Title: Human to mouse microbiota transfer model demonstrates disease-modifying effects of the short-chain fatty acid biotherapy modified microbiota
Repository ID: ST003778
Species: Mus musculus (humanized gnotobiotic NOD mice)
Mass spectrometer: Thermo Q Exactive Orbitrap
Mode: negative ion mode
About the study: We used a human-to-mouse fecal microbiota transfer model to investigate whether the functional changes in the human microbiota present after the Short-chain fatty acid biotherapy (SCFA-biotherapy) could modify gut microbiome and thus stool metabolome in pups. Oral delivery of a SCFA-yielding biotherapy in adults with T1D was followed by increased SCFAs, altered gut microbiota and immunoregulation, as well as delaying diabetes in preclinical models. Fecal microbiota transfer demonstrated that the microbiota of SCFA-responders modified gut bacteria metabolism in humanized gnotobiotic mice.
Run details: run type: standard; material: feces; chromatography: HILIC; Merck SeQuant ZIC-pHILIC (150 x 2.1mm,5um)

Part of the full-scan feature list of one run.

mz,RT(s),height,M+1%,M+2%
373.039,418,2.8e5,18,-
101.061,420,5.7e5,-,-
151.040,421,1.8e7,9,1
107.050,422,2.3e5,-,-
151.035,423,3.1e5,8,-
131.035,428,9.7e5,7,-
270.150,429,1.3e6,19,3
99.009,429,8.7e5,-,-
101.024,430,3.2e6,5,-
96.970,430,2.7e5,-,-
204.088,431,3.5e5,12,-
306.156,432,2.3e6,15,-
244.155,432,1.2e6,14,2
390.138,432,6.8e5,16,-
160.098,432,5.6e5,9,-
119.017,433,6.1e6,5,5
101.061,433,2.3e6,6,-
262.166,433,2.4e5,13,-
200.165,434,9.2e5,12,-
124.991,434,3.3e5,-,-
117.056,438,1.8e7,6,1
87.045,438,7.0e5,-,-
106.041,443,3.2e5,-,-
87.045,447,1.2e6,7,-
312.914,449,3.8e5,-,-
188.939,455,1.1e6,-,-
162.960,455,5.2e5,-,-
387.336,456,6.2e5,-,-
206.950,457,6.7e5,3,-
775.679,458,1.7e6,-,-
228.932,458,1.2e6,-,-
334.896,458,7.9e5,-,-
440.860,458,2.4e5,-,-
400.868,459,7.6e5,-,-
137.036,459,3.8e5,6,-
294.903,461,6.3e5,-,-
776.682,461,2.9e5,14,-
146.966,462,2.8e5,-,-
204.913,464,2.6e5,-,-
168.999,464,2.4e5,-,-
87.045,476,1.2e6,-,-
163.061,480,5.8e5,8,-
87.045,482,3.8e6,-,-
161.045,483,2.4e5,-,-
629.251,484,3.0e5,-,-
487.305,486,2.6e6,-,-
489.303,486,8.9e5,30,6
123.902,486,6.1e5,-,-
88.048,486,2.4e5,12,-
169.098,487,6.4e5,10,-
607.269,487,4.5e5,29,9
715.472,487,3.2e5,-,-
230.140,488,4.4e6,12,-
186.150,488,3.4e6,11,1
160.098,488,2.2e6,8,-
376.122,488,1.8e6,15,-
204.088,488,1.5e6,10,2
248.150,488,8.9e5,12,-
171.027,488,2.6e5,-,-
314.122,488,2.3e5,18,-
292.140,489,7.1e6,13,2
87.045,489,5.2e6,0,1
523.287,489,6.4e5,27,6
346.880,489,3.0e5,-,-
371.218,490,1.3e6,21,-
713.473,490,7.8e5,47,-
488.308,490,7.3e5,-,-
385.234,490,2.3e5,-,-
125.900,491,4.4e5,-,-
453.224,491,3.5e5,26,-
185.106,491,2.8e5,-,-
740.494,492,9.8e5,42,9
336.104,492,2.5e5,14,-
115.040,493,9.3e5,6,-
178.087,494,2.5e5,-,-
222.077,495,2.4e7,12,1
222.068,497,4.1e5,-,-
180.066,497,3.8e5,9,-
244.059,498,8.3e5,-,-
284.052,499,3.4e5,17,-
350.023,500,2.4e5,18,-
212.002,509,3.6e6,9,5
87.009,517,2.8e5,-,-
90.971,519,2.4e5,-,-
87.009,524,4.3e5,5,-
319.103,524,2.9e5,14,-
106.041,525,3.5e5,-,-
119.050,528,3.3e5,8,-
90.971,528,2.5e5,-,-
165.056,529,1.0e7,6,-
121.066,531,5.3e5,-,-
181.051,532,1.4e6,11,2
137.061,533,2.6e5,12,-
90.971,538,2.8e5,-,-
147.066,543,1.2e7,7,1
288.124,549,2.9e5,18,-
563.311,555,8.8e5,29,-
278.124,555,3.7e5,14,-
90.971,555,2.9e5,-,-
216.124,556,2.4e5,-,-
